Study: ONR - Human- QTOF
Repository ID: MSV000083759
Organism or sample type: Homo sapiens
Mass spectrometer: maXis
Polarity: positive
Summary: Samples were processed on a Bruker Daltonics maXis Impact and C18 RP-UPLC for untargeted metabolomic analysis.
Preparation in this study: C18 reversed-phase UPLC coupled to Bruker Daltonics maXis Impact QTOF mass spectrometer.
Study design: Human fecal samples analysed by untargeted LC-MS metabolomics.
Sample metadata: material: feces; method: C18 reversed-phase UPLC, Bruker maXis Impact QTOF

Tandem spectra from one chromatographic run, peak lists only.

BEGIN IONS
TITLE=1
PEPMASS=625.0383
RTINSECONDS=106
393.971 2
455.987 2
475.994 3
477.990 5
540.006 12
558.017 4
622.029 100
623.031 18
END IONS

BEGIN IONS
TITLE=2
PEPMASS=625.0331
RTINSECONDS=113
393.970 3
455.987 2
475.994 2
477.990 4
540.006 11
558.016 3
622.028 100
623.032 17
END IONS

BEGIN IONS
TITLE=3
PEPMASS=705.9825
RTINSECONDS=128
562.020 4
582.016 4
602.029 24
603.021 6
622.030 15
644.011 100
645.012 15
703.274 5
705.982 27
END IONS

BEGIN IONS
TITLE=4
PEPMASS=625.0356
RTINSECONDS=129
393.970 3
455.987 2
475.994 2
477.988 4
540.005 11
558.017 4
622.029 100
623.032 18
END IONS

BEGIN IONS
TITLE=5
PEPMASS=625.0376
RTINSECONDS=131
393.972 3
455.988 2
475.994 3
477.990 4
540.007 12
558.017 4
622.029 100
623.032 19
END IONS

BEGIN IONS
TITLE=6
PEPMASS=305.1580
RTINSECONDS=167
122.036 3
137.059 40
153.070 3
181.066 3
305.156 100
END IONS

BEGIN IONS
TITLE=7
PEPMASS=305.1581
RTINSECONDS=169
94.044 2
137.060 20
151.036 2
305.157 100
END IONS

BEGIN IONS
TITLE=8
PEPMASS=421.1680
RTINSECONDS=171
313.204 4
361.147 11
403.155 13
421.169 100
END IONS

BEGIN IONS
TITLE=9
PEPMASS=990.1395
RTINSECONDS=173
369.117 100
370.118 22
371.126 2
387.126 3
644.012 20
822.310 2
823.306 2
987.366 5
987.855 4
988.374 4
END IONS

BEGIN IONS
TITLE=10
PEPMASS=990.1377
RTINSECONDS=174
221.105 3
369.116 100
370.120 23
373.122 2
387.126 6
644.014 23
645.017 3
822.320 2
987.359 10
987.880 4
988.366 4
END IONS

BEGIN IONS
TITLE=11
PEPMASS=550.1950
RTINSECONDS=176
123.045 4
139.040 4
151.039 24
152.043 2
163.038 2
165.056 4
181.049 3
193.051 3
240.075 2
269.098 2
285.074 3
303.086 100
304.089 20
305.092 2
315.085 10
350.120 3
550.201 2
END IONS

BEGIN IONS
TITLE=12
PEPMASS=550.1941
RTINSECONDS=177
123.044 4
139.039 3
151.039 22
153.053 3
165.054 2
181.050 2
240.075 2
285.076 4
297.074 3
303.087 100
304.089 16
305.092 3
315.085 12
350.121 2
END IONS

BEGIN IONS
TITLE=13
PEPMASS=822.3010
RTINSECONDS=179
143.070 22
185.085 7
203.091 8
221.103 8
319.076 10
321.105 34
330.110 8
350.121 16
431.144 8
431.654 16
440.150 9
460.166 12
512.179 8
521.184 10
522.183 9
541.204 21
602.207 8
631.227 17
631.734 8
632.233 8
732.264 11
822.301 100
END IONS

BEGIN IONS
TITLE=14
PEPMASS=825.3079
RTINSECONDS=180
113.061 8
143.070 21
185.080 7
203.090 11
221.105 8
321.104 33
350.126 10
411.134 13
431.152 11
431.654 10
440.160 7
521.180 12
539.163 7
541.200 9
541.692 9
622.238 9
631.728 11
822.303 91
822.804 72
823.306 30
823.801 7
825.311 100
END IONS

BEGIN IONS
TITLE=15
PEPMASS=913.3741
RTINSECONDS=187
85.032 3
97.029 18
111.047 4
113.061 9
127.040 8
127.074 4
143.070 100
144.074 6
145.048 9
155.069 6
163.060 7
173.082 5
185.081 24
186.082 3
203.092 65
204.094 8
221.102 51
222.108 5
243.125 4
279.145 10
325.112 5
383.156 10
END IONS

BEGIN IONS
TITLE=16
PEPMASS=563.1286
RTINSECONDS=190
143.001 10
152.987 10
158.997 23
182.998 9
185.011 15
201.007 37
203.024 10
219.019 24
237.027 24
295.049 23
313.059 17
333.050 18
351.064 15
385.083 27
403.090 46
404.095 10
427.092 23
445.107 15
501.156 15
517.123 100
518.129 32
535.130 19
END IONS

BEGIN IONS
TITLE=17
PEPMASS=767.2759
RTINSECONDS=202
143.070 4
411.135 5
514.673 4
531.085 3
605.217 15
606.221 9
767.273 100
END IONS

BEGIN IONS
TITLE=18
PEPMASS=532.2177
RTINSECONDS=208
231.066 2
265.090 3
275.093 11
293.079 4
297.111 5
325.107 4
342.109 5
357.133 2
427.138 2
473.144 100
474.148 29
475.149 5
532.217 8
END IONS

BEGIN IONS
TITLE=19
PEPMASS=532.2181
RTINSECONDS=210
231.065 3
265.086 6
275.091 14
276.095 2
293.081 4
297.113 6
325.108 5
342.111 6
357.134 2
473.145 100
474.148 25
475.150 5
532.217 8
END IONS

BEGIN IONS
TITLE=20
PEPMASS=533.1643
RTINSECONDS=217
140.068 5
142.086 5
155.031 13
161.061 5
185.022 7
203.032 9
217.047 28
319.081 7
337.068 100
338.073 17
349.087 14
355.085 7
369.095 83
370.099 14
401.118 5
469.107 5
473.145 23
474.149 6
501.138 41
502.144 5
531.182 38
533.167 40
END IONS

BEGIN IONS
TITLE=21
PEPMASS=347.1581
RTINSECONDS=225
130.067 5
145.099 4
151.035 5
153.055 4
192.036 5
204.064 100
205.068 5
206.039 6
207.049 24
249.122 5
328.141 5
345.142 70
347.155 23
END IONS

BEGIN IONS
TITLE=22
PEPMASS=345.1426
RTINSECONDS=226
140.047 8
146.057 6
163.073 4
181.051 30
183.100 4
185.073 6
203.056 5
204.064 47
205.068 5
207.049 11
213.081 4
283.167 5
345.143 100
END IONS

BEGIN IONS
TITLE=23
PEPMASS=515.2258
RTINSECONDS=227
86.098 6
151.040 5
181.050 15
181.101 4
192.100 4
212.105 5
230.118 3
300.139 5
305.092 4
328.138 3
383.191 4
451.156 11
452.158 5
467.208 5
495.206 4
512.192 4
513.160 22
513.209 100
515.225 70
END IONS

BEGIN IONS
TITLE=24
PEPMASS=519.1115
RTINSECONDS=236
151.039 1
159.115 2
166.086 2
177.051 2
181.050 16
182.050 1
219.103 2
220.131 1
325.093 3
365.082 6
366.088 2
369.134 1
383.100 2
391.040 2
460.222 1
501.100 36
502.105 9
503.104 2
519.110 100
END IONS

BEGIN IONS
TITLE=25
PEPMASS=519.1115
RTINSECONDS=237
151.040 4
163.076 5
177.061 3
180.106 3
181.051 11
182.053 4
183.067 3
203.033 4
213.123 3
253.021 3
267.156 4
345.130 3
356.151 3
365.087 12
366.097 4
440.113 3
481.239 3
501.101 44
502.102 14
516.246 3
517.216 3
519.111 100
END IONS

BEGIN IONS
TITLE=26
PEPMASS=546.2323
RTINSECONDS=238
103.040 13
157.049 4
225.077 14
275.100 4
333.097 12
334.102 4
351.086 4
355.117 4
361.025 3
383.112 5
384.112 3
411.108 15
413.119 3
427.137 5
428.138 3
455.127 3
472.135 4
487.092 3
487.160 100
488.162 39
489.167 8
546.233 14
END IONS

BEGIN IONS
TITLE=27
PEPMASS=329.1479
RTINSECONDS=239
91.055 6
107.048 6
131.047 5
132.043 9
133.067 4
136.081 5
137.059 30
138.064 4
138.086 7
163.074 9
164.073 4
166.077 6
167.070 5
180.108 5
191.056 37
192.062 5
204.061 9
205.070 7
211.059 5
246.051 4
313.154 4
329.147 100
END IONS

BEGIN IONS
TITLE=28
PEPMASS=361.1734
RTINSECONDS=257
137.063 7
148.075 8
149.073 4
167.072 8
181.046 9
204.063 100
205.068 5
243.164 4
265.087 5
300.062 5
303.050 8
313.028 5
329.145 5
331.044 61
332.045 13
333.052 4
346.070 13
347.072 6
359.158 5
361.172 98
END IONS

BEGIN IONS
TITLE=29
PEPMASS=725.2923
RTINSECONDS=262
151.038 21
166.086 22
180.101 9
181.052 4
285.073 3
291.173 4
303.086 100
303.171 6
304.087 22
304.170 4
305.091 5
316.119 29
317.120 7
341.145 3
430.159 2
435.127 2
448.165 4
468.167 51
469.168 19
600.206 84
601.212 27
602.212 5
END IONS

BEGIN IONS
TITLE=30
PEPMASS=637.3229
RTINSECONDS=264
343.165 38
344.173 100
345.177 21
346.179 4
468.250 2
469.257 15
470.262 5
512.240 13
513.241 7
633.838 11
634.344 10
634.847 5
635.343 3
637.322 41
END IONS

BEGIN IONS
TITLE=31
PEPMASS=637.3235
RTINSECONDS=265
271.144 2
301.158 2
329.157 2
343.165 43
344.172 100
345.178 24
346.173 2
469.258 13
470.261 5
510.225 5
512.241 13
513.204 2
513.237 6
602.028 4
633.339 2
633.838 15
634.339 15
634.849 3
635.305 2
635.347 3
637.326 45
END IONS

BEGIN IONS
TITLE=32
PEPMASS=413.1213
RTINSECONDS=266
84.082 5
107.050 7
123.043 6
144.081 5
164.071 5
188.072 5
254.038 6
272.047 7
299.150 5
333.113 15
341.077 7
359.092 7
377.100 7
411.195 8
411.237 9
413.121 100
END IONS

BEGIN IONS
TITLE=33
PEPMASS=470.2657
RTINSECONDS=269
110.071 5
124.077 3
126.091 4
140.070 11
156.078 20
166.087 20
180.098 6
251.123 3
273.153 4
285.158 6
286.165 4
301.154 5
343.167 7
344.173 31
345.145 4
345.182 100
346.183 22
347.186 4
467.258 17
468.253 5
468.314 8
470.263 31
END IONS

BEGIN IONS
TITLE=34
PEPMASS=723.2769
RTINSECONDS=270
303.087 3
314.103 42
315.109 17
316.117 15
317.118 3
344.114 3
439.187 40
440.189 12
448.140 2
451.188 2
466.151 17
467.159 38
468.163 13
469.166 2
591.234 100
592.237 33
593.241 6
721.389 8
723.270 3
END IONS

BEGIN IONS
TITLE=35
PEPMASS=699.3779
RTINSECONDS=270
133.086 8
140.069 4
153.052 4
167.072 4
168.100 4
219.121 4
644.017 10
696.364 15
696.879 6
697.247 6
697.303 5
699.376 100
END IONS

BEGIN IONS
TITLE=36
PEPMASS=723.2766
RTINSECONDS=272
180.105 5
181.049 6
303.086 41
304.098 5
314.103 41
315.110 19
316.117 23
365.150 8
439.186 53
440.190 12
466.151 25
467.158 46
468.165 15
469.173 5
472.209 24
473.215 11
591.233 100
592.235 40
593.242 7
598.289 8
720.367 11
721.387 80
END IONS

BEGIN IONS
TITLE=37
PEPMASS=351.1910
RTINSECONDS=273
105.066 3
124.080 4
136.075 23
152.049 3
164.071 100
165.074 8
182.082 13
183.084 3
196.096 3
224.127 4
293.140 2
349.194 9
END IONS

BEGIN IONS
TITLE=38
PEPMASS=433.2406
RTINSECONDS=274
107.049 4
121.040 3
125.060 3
139.073 4
141.052 2
150.090 3
160.119 2
170.097 2
181.049 3
193.080 2
199.092 3
200.109 3
204.055 3
243.121 3
359.222 2
417.267 3
431.247 3
433.242 100
END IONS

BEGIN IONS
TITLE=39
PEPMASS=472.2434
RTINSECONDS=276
124.075 5
168.065 4
180.102 100
181.105 10
303.171 15
304.173 5
347.160 14
348.163 2
END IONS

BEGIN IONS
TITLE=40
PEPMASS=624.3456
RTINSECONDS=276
393.970 3
455.988 2
475.994 3
477.989 4
540.006 12
558.017 4
622.029 100
END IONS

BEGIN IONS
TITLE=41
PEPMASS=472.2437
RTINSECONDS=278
124.075 5
168.064 10
180.102 100
181.105 14
303.171 16
304.173 5
347.160 18
348.164 8
469.270 2
END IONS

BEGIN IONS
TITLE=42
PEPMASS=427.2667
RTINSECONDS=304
112.073 6
124.075 5
140.069 10
150.069 6
159.117 7
180.104 9
186.087 6
377.113 5
414.329 7
425.248 16
427.264 100
END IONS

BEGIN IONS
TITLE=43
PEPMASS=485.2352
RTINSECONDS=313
105.068 6
140.069 6
150.091 5
165.090 4
179.068 4
223.128 4
267.117 10
303.138 5
340.162 5
345.144 14
359.160 100
360.164 16
361.173 5
423.237 6
467.224 7
483.256 22
485.234 16
END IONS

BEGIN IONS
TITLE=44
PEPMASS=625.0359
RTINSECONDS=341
393.971 2
455.987 2
475.995 2
477.990 4
540.006 12
558.016 4
622.029 100
623.031 18
END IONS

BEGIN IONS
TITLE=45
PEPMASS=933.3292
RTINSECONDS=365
177.056 4
563.231 3
739.263 7
933.331 100
END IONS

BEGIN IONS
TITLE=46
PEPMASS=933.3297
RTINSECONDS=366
151.074 2
177.055 2
563.225 4
564.227 4
739.278 4
740.294 3
933.329 100
END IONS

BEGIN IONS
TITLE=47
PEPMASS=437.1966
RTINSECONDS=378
205.116 4
223.144 3
303.121 17
435.223 4
435.278 7
437.193 100
END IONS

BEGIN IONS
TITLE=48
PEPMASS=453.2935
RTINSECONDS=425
128.032 9
313.277 14
366.261 38
371.164 5
435.288 11
453.292 100
END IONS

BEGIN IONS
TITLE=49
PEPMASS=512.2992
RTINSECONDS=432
86.096 4
98.985 4
104.108 11
106.050 4
124.998 6
155.009 5
166.063 2
184.073 100
185.076 6
258.111 2
327.289 39
328.294 13
339.294 6
340.286 7
407.261 3
437.206 4
451.224 4
452.223 3
492.346 2
509.312 2
510.354 4
END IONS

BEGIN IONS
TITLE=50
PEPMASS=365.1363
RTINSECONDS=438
243.097 6
365.136 100
END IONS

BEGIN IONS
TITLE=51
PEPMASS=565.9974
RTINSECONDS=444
87.044 4
136.933 5
170.087 4
310.312 5
477.228 6
483.240 7
501.246 4
508.295 5
551.304 6
563.334 8
563.981 7
564.316 10
564.357 4
565.994 100
END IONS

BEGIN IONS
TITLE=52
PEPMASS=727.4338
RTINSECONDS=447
82.944 3
171.100 3
227.128 5
227.205 3
247.209 3
526.287 6
724.361 3
724.497 3
725.419 5
727.435 100
END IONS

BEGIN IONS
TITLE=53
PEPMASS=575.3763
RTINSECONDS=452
227.124 1
301.141 6
459.252 1
467.243 1
515.324 1
572.370 1
573.342 8
573.843 5
575.377 100
END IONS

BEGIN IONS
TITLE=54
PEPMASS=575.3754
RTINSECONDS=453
123.093 2
171.101 3
185.089 3
262.919 3
271.987 3
301.140 7
417.226 3
477.229 4
485.252 2
517.172 9
535.187 3
536.250 3
559.352 4
572.024 3
573.343 17
573.408 6
573.849 6
575.377 100
END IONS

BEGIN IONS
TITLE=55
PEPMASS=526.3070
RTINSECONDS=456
86.096 3
104.107 23
125.000 5
184.073 100
185.077 5
258.111 3
341.305 5
465.235 2
506.361 5
524.370 21
END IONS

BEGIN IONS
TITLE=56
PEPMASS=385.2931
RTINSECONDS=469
297.277 13
324.327 31
325.327 3
337.205 5
355.219 3
385.294 100
END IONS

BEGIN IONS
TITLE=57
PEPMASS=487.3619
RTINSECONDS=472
145.996 2
176.992 5
195.001 1
320.328 2
338.338 1
445.269 10
446.271 5
471.331 2
485.344 2
487.361 100
END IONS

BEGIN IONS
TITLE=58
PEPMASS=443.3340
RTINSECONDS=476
165.091 19
187.036 2
195.139 2
373.222 3
443.336 100
END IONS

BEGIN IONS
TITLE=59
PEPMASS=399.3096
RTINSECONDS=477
310.316 9
311.293 8
343.224 13
399.309 100
END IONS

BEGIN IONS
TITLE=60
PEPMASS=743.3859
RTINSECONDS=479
200.952 2
227.125 3
740.453 3
743.386 100
END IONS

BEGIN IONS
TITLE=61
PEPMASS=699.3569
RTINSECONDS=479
147.046 1
343.222 3
383.210 2
696.440 2
697.424 3
699.359 100
END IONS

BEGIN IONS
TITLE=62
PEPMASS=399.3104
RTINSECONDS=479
283.261 9
299.190 6
310.308 11
311.294 15
343.227 9
399.307 100
END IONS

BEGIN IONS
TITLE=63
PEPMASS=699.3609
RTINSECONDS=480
123.040 2
153.099 2
227.126 3
697.382 2
699.361 100
END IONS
